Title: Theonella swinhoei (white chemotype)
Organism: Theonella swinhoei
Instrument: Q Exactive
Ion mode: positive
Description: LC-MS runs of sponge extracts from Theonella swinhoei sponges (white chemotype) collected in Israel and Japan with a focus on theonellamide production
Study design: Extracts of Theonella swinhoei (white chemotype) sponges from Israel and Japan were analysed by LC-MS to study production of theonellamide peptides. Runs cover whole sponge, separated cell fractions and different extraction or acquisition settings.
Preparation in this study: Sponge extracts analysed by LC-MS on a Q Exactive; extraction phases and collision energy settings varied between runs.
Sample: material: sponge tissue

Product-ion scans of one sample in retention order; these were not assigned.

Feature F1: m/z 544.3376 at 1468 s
{"mass_to_charge": [184.0732,104.1073,485.2633,146.9816,86.0969,185.0767,339.2887,486.2669,544.3364,88.0397,359.2563,105.1108,106.0502,526.3299,95.0860],
 "abundance": [100.0,52.1,28.7,25.4,12.2,9.8,7.5,7.5,5.5,4.9,4.0,3.0,2.7,2.3,2.0]}

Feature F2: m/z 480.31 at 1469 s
{"mass_to_charge": [325.2730,168.0782,326.2774,104.1069,184.0731,339.2888,92.1074,433.3405,311.2574,158.0424,188.1657,121.0427],
 "abundance": [100.0,41.3,21.3,15.2,11.4,8.4,4.5,2.4,2.4,2.4,2.3,2.1]}

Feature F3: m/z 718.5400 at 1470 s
{"mass_to_charge": [691.4383,691.9401,692.4403,563.5027,576.5051,564.5068,577.5113,707.4012,692.9420,708.4059,699.4203,495.3296,699.9244,575.5034,578.5157,121.1014,693.4389,365.1949],
 "abundance": [100.0,74.4,39.2,31.2,18.2,12.9,11.9,10.2,7.9,5.4,5.1,4.3,4.1,3.8,3.8,3.3,2.9,2.7]}

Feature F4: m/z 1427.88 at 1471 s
{"mass_to_charge": [1359.8889,1360.8903,723.3750,395.1134,705.3646,1031.5345,805.4188,295.0620,104.1072,724.3769,1013.5276,396.1204,263.0354,813.4722,345.0781,351.1234,806.4141,1361.8765],
 "abundance": [100.0,72.0,19.5,16.6,9.2,6.2,6.2,5.8,5.8,3.6,3.5,3.4,3.2,2.9,2.9,2.8,2.7,2.7]}

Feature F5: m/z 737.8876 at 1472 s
{"mass_to_charge": [549.4880,707.4005,550.4915,485.2196,501.2308,381.1653,183.1379,708.4044,371.1144,331.1369,700.3528,602.9289,363.0897,381.6655,718.3751,239.7253,542.7300,363.1790],
 "abundance": [100.0,15.7,12.0,10.4,10.1,6.1,5.9,5.3,4.5,4.2,3.8,3.8,3.6,3.4,3.4,3.2,3.0,2.8]}

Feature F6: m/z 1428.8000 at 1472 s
{"mass_to_charge": [1360.8904,1359.8883,1361.8944,723.3772,724.3813,805.4142,395.1132,1031.5315,1032.5398,813.4688,705.3639,806.4172],
 "abundance": [100.0,94.8,39.2,18.9,7.9,7.8,7.5,6.7,4.8,4.6,3.6,2.3]}

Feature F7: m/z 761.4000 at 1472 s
{"mass_to_charge": [691.4387,707.4041,691.9432,409.0249,381.1648,692.4473,708.4027,535.2445,536.2459,501.2335,715.3882,551.2572,723.3706,381.6659,371.1173,692.9421,410.1988,237.0099],
 "abundance": [100.0,67.4,39.4,35.2,35.1,34.8,34.5,27.7,22.4,22.2,21.3,20.6,18.8,12.2,11.9,10.6,9.1,9.0]}

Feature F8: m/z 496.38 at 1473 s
{"mass_to_charge": [184.0731,104.1073,478.3283,185.0766,86.0969,105.1105,479.3311],
 "abundance": [100.0,68.4,8.2,4.9,4.4,3.4,2.6]}

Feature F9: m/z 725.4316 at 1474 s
{"mass_to_charge": [691.4380,691.9394,692.4407,692.9427,495.3278,693.4465,682.9379,549.3226,683.4391],
 "abundance": [100.0,89.8,47.5,19.2,4.0,3.6,2.4,2.4,2.2]}

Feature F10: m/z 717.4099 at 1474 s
{"mass_to_charge": [691.4380,691.9395,575.5034,576.5055,563.5028,692.4407,707.4024,577.5140,708.4014,495.3292,699.9200,699.4207,337.1678,709.4114,407.2036],
 "abundance": [100.0,47.0,36.7,25.7,23.8,16.9,11.5,7.7,5.1,4.0,3.9,3.0,3.0,2.9,2.8]}

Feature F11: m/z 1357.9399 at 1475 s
{"mass_to_charge": [223.1690,263.2000,264.2038,224.1722,373.2723,570.3860,267.2316,191.1427,552.3755,602.4152,551.3725,374.2765,569.3835,227.1794,245.1897,307.2261,601.4090,553.3768],
 "abundance": [100.0,90.0,43.0,38.5,31.9,30.8,29.7,27.5,27.4,24.2,22.8,22.3,20.6,18.4,18.3,18.0,17.7,17.0]}

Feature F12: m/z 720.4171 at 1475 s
{"mass_to_charge": [691.4385,691.9398,692.4411,692.9442,564.5062,693.4443,409.0237,549.4844,495.3252,578.5202],
 "abundance": [100.0,58.0,53.7,13.6,11.5,6.1,5.3,4.5,2.4,2.3]}

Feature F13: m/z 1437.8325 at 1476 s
{"mass_to_charge": [723.3773,805.4206,724.3777,1359.8745,705.3668,1360.8949,391.1552,395.1141,327.1248,1013.5220,617.2731,1361.8699,345.0762,369.4381,591.1767,263.0371,287.0942,220.7886],
 "abundance": [100.0,32.3,27.9,27.6,22.6,19.2,12.3,10.0,9.7,9.3,8.6,8.6,8.4,6.7,6.4,6.1,6.0,5.7]}

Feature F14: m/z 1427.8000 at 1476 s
{"mass_to_charge": [1359.8876,1360.8893,723.3781,395.1132,724.3773,805.4169,295.0614,705.3690,391.1570,345.0778,722.3724,367.1568,409.1672,1359.5829,477.2402,363.0879,1013.5168,197.0979],
 "abundance": [100.0,58.6,38.7,30.2,13.1,13.0,11.7,11.4,6.7,6.6,5.5,5.4,5.2,4.9,4.1,4.0,4.0,3.4]}

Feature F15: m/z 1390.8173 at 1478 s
{"mass_to_charge": [395.1137,295.0623,723.3699,438.1318,394.1069,396.1188,345.0780,363.0886,263.0352,805.4075,1013.5068,104.1074,1031.5354,724.3743,740.3784,287.0939,391.1570,411.1836],
 "abundance": [100.0,27.3,24.6,21.1,19.7,16.0,14.4,13.8,13.0,12.4,12.1,7.9,7.8,7.4,6.7,6.6,5.4,5.4]}

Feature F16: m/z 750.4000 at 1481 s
{"mass_to_charge": [691.4377,691.9402,692.4418,138.9062,140.9032,692.9391,577.5203,578.5180,682.4357,295.1878,495.3296,693.4481],
 "abundance": [100.0,72.8,38.1,20.9,11.5,11.4,7.1,7.1,5.1,3.5,3.2,2.1]}

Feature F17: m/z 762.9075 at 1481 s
{"mass_to_charge": [691.4380,691.9407,692.4371,165.9250,107.9672,707.4014,708.4074,381.1655,183.1376,409.0250,167.9226,692.9412,371.1145,367.2064,463.4306,132.1161,237.9175,232.9986],
 "abundance": [100.0,84.9,35.4,22.6,18.7,17.0,9.6,3.5,3.5,3.4,3.4,3.2,3.0,2.9,2.9,2.6,2.5,2.4]}

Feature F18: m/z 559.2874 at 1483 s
{"mass_to_charge": [299.2575,300.2615,184.0731,155.0099,95.0858,57.0707,83.0859,104.1073,98.9844,111.1174,173.0206,81.0705,243.2317],
 "abundance": [100.0,22.2,10.7,9.8,6.1,3.0,2.5,2.4,2.4,2.4,2.3,2.2,2.1]}

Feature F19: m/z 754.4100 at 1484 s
{"mass_to_charge": [691.4366,691.9371,692.4392,707.4012,493.2480,423.7061,708.4103,373.1800,423.2076,373.6807,382.1825,382.6864,521.6649,131.0303],
 "abundance": [100.0,57.3,25.6,19.0,12.4,6.1,5.6,5.4,4.8,4.2,3.9,3.7,3.5,2.9]}

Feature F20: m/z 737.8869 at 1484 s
{"mass_to_charge": [549.4879,485.2182,381.1626,501.2339,381.6652,183.1368,614.0618,418.4232,707.5746,199.2185,164.0089],
 "abundance": [100.0,15.2,14.1,11.8,9.1,8.2,6.8,6.5,6.5,6.3,6.0]}

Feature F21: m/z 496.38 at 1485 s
{"mass_to_charge": [184.0731,104.1073,478.3286,185.0765,86.0969,105.1105,479.3318],
 "abundance": [100.0,67.6,8.2,4.9,4.4,3.2,2.1]}

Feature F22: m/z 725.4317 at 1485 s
{"mass_to_charge": [691.4384,691.9393,692.4401,692.9448,549.3243],
 "abundance": [100.0,73.9,32.8,5.4,2.2]}

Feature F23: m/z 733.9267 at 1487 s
{"mass_to_charge": [691.4384,691.9396,692.4410,107.9671,692.9456,495.3264,682.9319,682.4335],
 "abundance": [100.0,78.5,46.7,38.1,9.9,3.0,2.7,2.5]}

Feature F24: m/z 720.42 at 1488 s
{"mass_to_charge": [691.4379,691.9398,692.4402,692.9443,549.4889,564.5106,495.3297,565.5082,693.4333,409.0164,532.3346,175.2200],
 "abundance": [100.0,75.5,41.9,12.4,8.7,5.2,3.6,3.0,2.9,2.9,2.4,2.2]}

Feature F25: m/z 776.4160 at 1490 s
{"mass_to_charge": [691.4370,691.9401,692.4410,107.9670,192.9443,619.8475,544.7344,749.8043,742.7123,485.9142,424.4009,371.1145,263.1222,242.7452],
 "abundance": [100.0,81.0,43.1,29.5,12.5,3.9,3.8,3.6,3.4,3.3,3.1,2.9,2.8,2.3]}

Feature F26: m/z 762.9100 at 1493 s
{"mass_to_charge": [691.4392,691.9411,692.4428,165.9251,707.4036,107.9676,409.0207,575.5051,682.9292,715.8973,437.6841,296.9992,381.6612,327.2404,199.0483,216.9017],
 "abundance": [100.0,65.4,30.7,27.0,17.0,12.2,6.2,5.3,5.2,5.1,4.6,4.4,4.3,4.2,4.0,4.0]}

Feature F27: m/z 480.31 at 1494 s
{"mass_to_charge": [325.2729,168.0783,326.2773,104.1076,80.9478,349.3676,79.1095],
 "abundance": [100.0,46.8,25.0,7.6,6.6,6.1,6.0]}

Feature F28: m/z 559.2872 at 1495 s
{"mass_to_charge": [299.2576,300.2619,184.0728,155.0101,98.9846,95.0860,57.0709,81.0706,97.1018,83.0860,109.1009,478.0868,261.0367,426.8435,69.0705,59.9410,60.0596],
 "abundance": [100.0,21.2,11.8,6.5,5.1,4.4,4.1,3.6,3.5,3.4,3.2,3.2,2.9,2.7,2.3,2.3,2.2]}

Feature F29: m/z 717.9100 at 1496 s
{"mass_to_charge": [691.4385,691.9422,563.5009,692.4410,575.5037,576.5063,577.5146,707.4008,467.4265,643.0361,237.2231,407.2086,144.9741,266.2540],
 "abundance": [100.0,61.6,61.1,49.7,46.1,41.1,27.8,9.6,5.0,5.0,4.8,4.5,4.2,3.8]}

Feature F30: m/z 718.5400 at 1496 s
{"mass_to_charge": [691.4363,691.9371,692.4426,563.5011,576.5091,577.5131,564.5045,707.3994,495.3300,692.9254,497.5090,546.7854,107.0857,198.8728,217.7734,198.9380,294.0054],
 "abundance": [100.0,75.7,48.6,45.8,34.1,30.4,23.5,10.6,8.1,7.1,5.8,5.7,5.4,5.3,5.3,5.1,4.9]}

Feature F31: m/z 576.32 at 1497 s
{"mass_to_charge": [299.2574,300.2614,155.0101,379.2258,313.2730,95.0856,314.2774,133.0859,205.1064,104.1071,528.7388,311.6705,195.8051,104.9423],
 "abundance": [100.0,19.7,16.6,8.9,5.1,4.7,3.6,3.3,3.1,2.8,2.7,2.7,2.4,2.1]}

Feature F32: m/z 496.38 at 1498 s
{"mass_to_charge": [184.0730,104.1073,478.3279,185.0763,86.0968,105.1105,479.3308],
 "abundance": [100.0,63.8,8.0,5.3,4.5,3.9,3.1]}

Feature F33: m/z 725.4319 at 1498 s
{"mass_to_charge": [691.9383,691.4360,692.4445,692.9401,512.8385,651.0778,522.3063],
 "abundance": [100.0,88.4,40.8,22.8,5.4,5.3,5.0]}
